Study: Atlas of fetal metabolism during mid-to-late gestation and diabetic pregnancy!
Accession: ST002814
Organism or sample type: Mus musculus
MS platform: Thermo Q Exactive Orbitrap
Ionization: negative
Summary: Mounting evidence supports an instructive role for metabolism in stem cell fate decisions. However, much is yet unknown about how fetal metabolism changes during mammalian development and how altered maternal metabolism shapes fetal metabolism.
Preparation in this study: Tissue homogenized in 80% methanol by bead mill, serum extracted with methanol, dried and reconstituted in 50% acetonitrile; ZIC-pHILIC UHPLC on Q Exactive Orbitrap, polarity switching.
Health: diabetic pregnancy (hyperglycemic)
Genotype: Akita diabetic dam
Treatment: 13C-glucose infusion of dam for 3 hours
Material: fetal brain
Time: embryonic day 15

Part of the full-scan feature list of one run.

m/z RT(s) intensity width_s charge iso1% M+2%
292.909 1083 2.3e4 14 - - -
406.866 1083 1.9e4 24 - - -
424.850 1083 1.8e4 14 - - -
611.952 1083 1.7e4 14 - - -
589.907 1083 1.7e4 17 - - -
412.883 1083 1.5e4 20 - - -
398.869 1083 1.3e4 14 - - -
606.775 1083 1.3e4 14 - - -
409.864 1086 7.4e4 20 - - -
495.831 1086 6.6e4 24 - - -
462.846 1086 5.8e4 24 - - -
515.827 1086 5.8e4 24 - - -
450.838 1086 5.7e4 30 - - -
397.856 1086 5.6e4 20 - - -
366.883 1086 5.2e4 41 - - -
399.867 1086 4.9e4 24 - - -
452.849 1086 4.8e4 27 - - -
442.849 1086 4.8e4 20 - - -
568.809 1086 4.8e4 27 - - -
523.815 1086 4.6e4 17 - - -
333.896 1086 4.3e4 27 - - -
556.802 1086 3.8e4 20 - - -
503.820 1086 3.8e4 20 - - -
373.882 1086 3.8e4 17 - - -
346.886 1086 2.6e4 24 - - -
524.826 1086 2.4e4 17 - - -
384.873 1086 2.2e4 20 - - -
436.841 1086 2.1e4 21 - - -
396.858 1086 2.0e4 20 - - -
210.078 1086 2.0e4 20 - - -
357.383 1086 1.9e4 20 - - -
331.891 1086 1.8e4 14 - - -
548.812 1090 6.0e4 20 - - -
505.830 1090 5.9e4 24 - - -
419.864 1090 4.8e4 24 - - -
558.813 1090 4.3e4 31 - - -
439.859 1090 3.3e4 17 - - -
122.949 1090 3.2e4 31 - - -
621.790 1090 3.0e4 24 - - -
576.798 1090 3.0e4 20 - - -
470.834 1090 2.7e4 34 - - -
591.798 1090 2.6e4 23 - - -
184.951 1090 2.1e4 96 - - -
717.757 1090 1.8e4 20 - - -
546.821 1093 2.0e5 31 - - -
685.769 1093 1.9e5 27 1 24 -
738.751 1093 1.6e5 24 1 19 -
526.824 1093 8.8e4 27 - - -
453.847 1093 8.4e4 27 - - -
368.381 1093 8.2e4 27 2 75 -
707.763 1093 8.0e4 23 - - -
348.385 1093 7.6e4 31 2 59 -
652.785 1093 5.7e4 27 - - -
613.294 1093 5.0e4 23 2 108 -
666.275 1093 5.0e4 20 2 77 -
386.878 1093 4.0e4 31 - - -
538.816 1093 3.8e4 27 - - -
472.846 1093 3.2e4 24 - - -
674.769 1093 3.0e4 24 - - -
611.794 1093 2.8e4 24 - - -
641.772 1093 2.8e4 23 - - -
578.809 1093 2.5e4 20 - - -
664.775 1093 2.4e4 23 - - -
697.762 1093 2.2e4 17 - - -
919.690 1093 2.2e4 14 - - -
864.708 1093 2.0e4 17 - - -
683.767 1093 1.9e4 20 - - -
399.881 1093 1.8e4 20 - - -
155.106 1093 1.5e4 517 - - -
632.787 1096 1.7e5 24 1 13 -
654.782 1096 1.5e5 27 - - -
771.737 1096 1.4e5 24 1 21 -
484.847 1096 1.2e5 34 - - -
314.898 1096 8.9e4 31 - - -
683.434 1096 8.7e4 20 - - -
897.699 1096 8.3e4 20 - - -
908.700 1096 8.1e4 27 - - -
802.734 1096 7.9e4 20 1 26 -
844.716 1096 7.8e4 24 1 30 -
601.798 1096 7.2e4 23 - - -
767.408 1096 6.4e4 17 - - -
100.992 1096 6.2e4 24 - - -
877.701 1096 6.0e4 20 - - -
696.769 1096 5.7e4 24 - - -
122.970 1096 5.3e4 13 - - -
950.680 1096 5.3e4 17 - - -
813.726 1096 5.2e4 24 - - -
122.960 1096 4.4e4 21 - - -
873.373 1096 4.3e4 17 - - -
860.040 1096 4.2e4 14 - - -
895.361 1096 3.3e4 17 - - -
655.283 1096 3.0e4 20 - - -
114.999 1096 2.9e4 65 - - -
580.308 1096 2.9e4 20 2 103 -
188.927 1096 2.7e4 17 - - -
789.731 1096 2.7e4 14 - - -
770.739 1096 1.8e4 20 - - -
79.863 1096 1.8e4 14 - - -
100.956 1096 1.6e4 27 - - -
103.411 1096 1.4e4 14 - - -
143.010 1096 1.4e4 398 - - -
100.973 1100 1.6e5 28 - - -
134.983 1100 1.4e5 41 - - -
277.923 1100 1.2e5 34 - - -
268.922 1100 1.2e5 34 - - -
791.733 1100 1.2e5 24 1 15 -
401.367 1100 1.0e5 27 - - -
182.987 1100 9.9e4 34 - - -
789.397 1100 7.8e4 17 - - -
378.883 1100 7.7e4 34 - - -
760.745 1100 7.7e4 20 - - -
182.935 1100 7.6e4 110 - - -
187.953 1100 6.3e4 21 - - -
749.755 1100 6.3e4 20 - - -
160.963 1100 5.8e4 31 - - -
754.077 1100 5.6e4 20 - - -
343.894 1100 5.3e4 34 - - -
838.051 1100 4.7e4 17 - - -
983.665 1100 4.2e4 17 - - -
643.791 1100 3.8e4 23 - - -
81.989 1100 3.8e4 31 - - -
253.925 1100 3.7e4 24 - - -
719.257 1100 3.7e4 20 - - -
609.784 1100 3.6e4 31 - - -
817.391 1100 3.4e4 17 - - -
644.780 1100 3.4e4 23 - - -
204.969 1100 3.2e4 17 - - -
772.239 1100 3.1e4 17 2 95 -
184.938 1100 3.0e4 17 - - -
184.932 1100 2.9e4 48 - - -
633.289 1100 2.9e4 20 2 77 -
140.957 1100 2.9e4 21 - - -
183.023 1100 2.3e4 21 - - -
792.236 1100 2.3e4 17 2 75 -
99.004 1100 2.3e4 44 - - -
168.971 1100 2.3e4 17 - - -
359.889 1100 1.9e4 31 - - -
122.974 1100 1.9e4 31 - - -
449.857 1100 1.8e4 24 - - -
126.029 1100 1.5e4 100 - - -
200.955 1103 1.5e5 75 - - -
100.000 1103 1.3e5 31 - - -
237.930 1103 7.1e4 27 - - -
182.954 1103 6.0e4 120 - - -
124.000 1103 5.9e4 31 - - -
246.940 1103 5.5e4 24 - - -
147.961 1103 5.3e4 24 - - -
82.973 1103 5.2e4 44 - - -
165.971 1103 4.7e4 24 - - -
732.087 1103 4.7e4 21 - - -
560.312 1103 4.6e4 20 - - -
356.901 1103 4.5e4 31 - - -
178.973 1103 4.3e4 86 - - -
590.810 1103 4.1e4 23 - - -
866.709 1103 4.1e4 23 - - -
686.271 1103 4.0e4 17 - - -
164.976 1103 2.9e4 21 - - -
99.041 1103 2.9e4 24 - - -
293.918 1103 2.7e4 27 - - -
704.759 1103 2.7e4 24 - - -
905.686 1103 2.6e4 20 - - -
295.403 1103 2.5e4 23 - - -
440.883 1103 2.5e4 34 - - -
190.953 1103 2.2e4 17 - - -
205.158 1103 1.7e4 92 - - -
100.994 1107 1.4e5 27 - - -
620.779 1107 1.1e5 14 - - -
122.980 1107 9.1e4 24 - - -
726.742 1107 9.0e4 10 - - -
587.792 1107 7.6e4 14 - - -
673.761 1107 7.2e4 17 - - -
567.797 1107 6.5e4 14 - - -
693.756 1107 6.0e4 17 - - -
746.743 1107 6.0e4 24 - - -
122.970 1107 5.9e4 24 - - -
779.724 1107 5.3e4 10 - - -
832.706 1107 5.2e4 17 - - -
799.721 1107 4.7e4 21 - - -
188.963 1107 4.0e4 17 - - -
143.030 1107 3.4e4 34 - - -
715.749 1107 3.3e4 27 - - -
768.731 1107 3.1e4 27 - - -
100.979 1107 3.1e4 44 - - -
852.707 1107 3.1e4 24 - - -
84.989 1107 2.9e4 31 - - -
821.713 1107 1.9e4 21 - - -
236.172 1107 1.8e4 27 - - -
128.070 1107 1.3e4 28 - - -
375.866 1110 1.6e5 17 - - -
522.802 1110 1.5e5 14 - - -
628.766 1110 1.4e5 14 - - -
840.693 1110 1.3e5 14 - - -
562.795 1110 9.1e4 14 - - -
734.729 1110 8.8e4 10 - - -
946.657 1110 7.2e4 14 - - -
100.970 1110 4.1e4 31 - - -
100.976 1110 4.0e4 52 - - -
101.011 1110 3.8e4 28 - - -
100.989 1110 3.6e4 38 - - -
184.986 1110 2.7e4 96 - - -
182.945 1110 2.4e4 55 - - -
122.956 1110 2.4e4 27 - - -
114.956 1110 1.9e4 559 - - -
456.831 1114 1.8e5 17 - - -
288.894 1114 1.6e5 17 - - -
100.987 1114 7.4e4 28 - - -
500.821 1114 6.1e4 14 - - -
394.857 1114 3.1e4 14 - - -
184.951 1114 2.1e4 24 - - -
237.132 1114 1.2e4 17 - - -
472.805 1117 1.2e5 14 - - -
178.932 1117 1.0e5 28 - - -
222.922 1117 8.7e4 38 - - -
246.902 1117 7.0e4 17 - - -
266.912 1117 2.9e4 21 - - -
282.901 1117 2.4e4 14 - - -
182.977 1117 2.3e4 48 - - -
382.815 1121 2.1e5 14 - - -
187.932 1121 7.3e4 24 - - -
570.723 1121 6.4e4 14 - - -
182.970 1121 6.1e4 45 - - -
426.805 1121 6.0e4 17 - - -
466.758 1121 5.7e4 17 - - -
328.847 1121 5.3e4 17 - - -
388.849 1121 3.9e4 14 - - -
138.921 1121 3.7e4 38 - - -
384.813 1121 3.7e4 14 - - -
72.960 1121 3.3e4 31 - - -
88.002 1121 1.7e4 539 - - -
464.760 1124 2.0e5 17 - - -
398.789 1124 1.7e5 31 - - -
262.876 1124 1.1e5 28 - - -
442.778 1124 1.1e5 27 - - -
404.823 1124 8.9e4 27 - - -
564.715 1124 8.3e4 17 - - -
344.821 1124 8.1e4 31 - - -
586.697 1124 5.7e4 14 - - -
602.671 1124 5.2e4 13 - - -
158.948 1124 5.1e4 38 - - -
444.776 1124 3.5e4 21 - - -
160.939 1124 3.4e4 31 - - -
306.865 1124 3.3e4 24 - - -
138.945 1124 3.2e4 21 - - -
360.833 1124 3.1e4 27 - - -
182.903 1124 2.1e4 27 - - -
480.734 1127 1.6e5 38 - - -
116.953 1127 1.4e5 21 - - -
116.954 1127 1.3e5 14 - - -
244.930 1127 7.0e4 34 - - -
116.940 1127 6.3e4 10 - - -
482.732 1127 5.6e4 27 - - -
216.929 1127 4.8e4 38 - - -
400.787 1127 4.6e4 31 - - -
542.734 1127 4.6e4 24 - - -
618.645 1127 4.5e4 48 - - -
582.687 1127 4.2e4 24 - - -
504.778 1127 4.1e4 17 - - -
72.963 1127 3.8e4 24 - - -
163.935 1127 2.8e4 24 - - -
536.699 1127 2.7e4 41 - - -
114.950 1127 2.7e4 334 - - -
720.598 1127 2.4e4 52 - - -
222.909 1127 1.6e4 17 - - -
116.943 1131 1.1e5 24 - - -
160.970 1131 9.7e4 24 - - -
72.975 1131 9.5e4 24 - - -
161.955 1131 9.3e4 34 - - -
580.689 1131 8.1e4 24 - - -
182.990 1131 7.3e4 27 - - -
116.951 1131 6.3e4 38 - - -
138.957 1131 4.4e4 27 - - -
220.922 1131 4.0e4 20 - - -
680.645 1131 3.9e4 45 - - -
718.600 1131 3.6e4 45 - - -
560.706 1131 3.4e4 52 - - -
138.934 1131 3.2e4 31 - - -
296.821 1131 3.0e4 21 - - -
570.697 1131 3.0e4 31 - - -
224.881 1131 2.8e4 24 - - -
184.987 1131 2.8e4 68 - - -
552.673 1131 2.8e4 38 - - -
269.878 1131 2.8e4 27 - - -
220.896 1131 2.7e4 24 - - -
341.818 1131 2.7e4 38 - - -
780.600 1131 2.7e4 52 - - -
508.729 1131 2.3e4 55 - - -
182.979 1131 2.2e4 38 - - -
856.509 1131 2.1e4 48 - - -
365.964 1131 1.6e4 79 - - -
600.698 1131 1.5e4 28 - - -
496.708 1134 2.1e5 48 - - -
458.752 1134 1.9e5 34 - - -
414.763 1134 1.9e5 45 - - -
97.982 1134 1.7e5 38 - - -
238.896 1134 1.6e5 27 - - -
382.841 1134 1.2e5 24 - - -
520.752 1134 1.1e5 41 - - -
636.681 1134 1.0e5 55 - - -
558.707 1134 9.9e4 41 - - -
160.940 1134 8.8e4 24 - - -
596.663 1134 8.8e4 55 - - -
285.852 1134 8.4e4 27 - - -
498.706 1134 7.7e4 48 - - -
460.750 1134 7.4e4 34 - - -
198.934 1134 7.3e4 24 - - -
416.761 1134 7.1e4 31 - - -
198.893 1134 6.8e4 24 - - -
620.707 1134 6.7e4 55 - - -
194.906 1134 5.9e4 27 - - -
159.963 1134 5.9e4 31 - - -
203.906 1134 5.8e4 27 - - -
150.957 1134 5.2e4 62 - - -
72.966 1134 5.1e4 17 - - -
119.000 1134 4.9e4 31 - - -
202.916 1134 4.9e4 68 - - -
196.924 1134 4.5e4 31 - - -
634.619 1134 4.3e4 55 - - -
522.750 1134 4.2e4 31 - - -
179.927 1134 4.1e4 24 - - -
158.910 1134 4.0e4 27 - - -
236.817 1134 3.9e4 27 - - -
97.963 1134 3.7e4 34 - - -
210.880 1134 3.5e4 27 - - -
176.937 1134 3.5e4 38 - - -
116.965 1134 3.5e4 45 - - -
116.948 1134 3.4e4 31 - - -
134.923 1134 3.3e4 41 - - -
219.880 1134 3.3e4 17 - - -
95.994 1134 3.0e4 24 - - -
614.635 1134 2.9e4 51 - - -
138.989 1134 2.9e4 27 - - -
139.991 1134 2.5e4 31 - - -
818.554 1134 2.4e4 55 - - -
482.796 1134 2.1e4 17 - - -
620.643 1134 2.1e4 38 - - -
118.970 1134 2.0e4 38 - - -
524.703 1134 1.7e4 45 - - -
474.726 1138 1.9e5 55 - - -
376.768 1138 1.8e5 24 - - -
141.972 1138 1.8e5 34 - - -
256.868 1138 1.5e5 28 - - -
242.893 1138 1.4e5 28 - - -
430.736 1138 1.4e5 27 - - -
240.855 1138 1.3e5 24 - - -
512.681 1138 1.1e5 55 - - -
400.813 1138 1.1e5 24 - - -
172.915 1138 1.1e5 96 - - -
174.922 1138 9.2e4 24 - - -
301.826 1138 8.9e4 24 - - -
156.937 1138 8.8e4 89 - - -
476.724 1138 8.6e4 55 - - -
538.724 1138 8.0e4 38 - - -
658.663 1138 7.6e4 55 1 24 49
98.947 1138 7.2e4 28 - - -
159.004 1138 6.5e4 38 - - -
154.892 1138 6.1e4 24 - - -
202.899 1138 5.4e4 31 - - -
696.619 1138 5.0e4 48 1 66 -
576.679 1138 4.9e4 41 - - -
392.781 1138 4.9e4 21 - - -
598.662 1138 4.9e4 48 - - -
376.807 1138 4.8e4 24 - - -
284.884 1138 4.4e4 31 - - -
182.908 1138 4.3e4 28 - - -
734.574 1138 4.2e4 31 - - -
238.883 1138 4.1e4 34 - - -
440.767 1138 3.8e4 24 - - -
220.848 1138 3.7e4 27 - - -
642.689 1138 3.7e4 34 - - -
598.725 1138 3.5e4 28 - - -
622.706 1138 3.5e4 24 - - -
114.978 1138 3.4e4 31 - - -
636.617 1138 3.3e4 41 - - -
303.824 1138 3.2e4 24 - - -
280.848 1138 3.1e4 28 - - -
244.891 1138 3.1e4 21 - - -
628.662 1138 3.1e4 17 - - -
758.618 1138 3.0e4 38 - - -
567.693 1138 3.0e4 24 - - -
115.015 1138 2.9e4 31 - - -
302.855 1138 2.8e4 17 - - -
357.792 1138 2.5e4 28 - - -
183.028 1138 2.5e4 34 - - -
378.767 1138 2.4e4 28 - - -
500.768 1138 2.3e4 17 - - -
509.729 1138 2.2e4 41 - - -
240.894 1138 2.2e4 24 - - -
760.617 1138 2.0e4 34 - - -
385.807 1138 2.0e4 21 - - -
569.697 1138 1.9e4 41 - - -
234.901 1138 1.7e4 24 - - -
497.739 1138 1.7e4 55 - - -
94.969 1138 1.5e4 93 - - -
116.962 1141 1.7e5 34 - - -
536.726 1141 1.7e5 55 - - -
115.974 1141 1.7e5 34 - - -
360.859 1141 9.9e4 28 - - -
514.679 1141 5.9e4 52 - - -
498.770 1141 5.6e4 27 - - -
266.009 1141 5.6e4 96 - - -
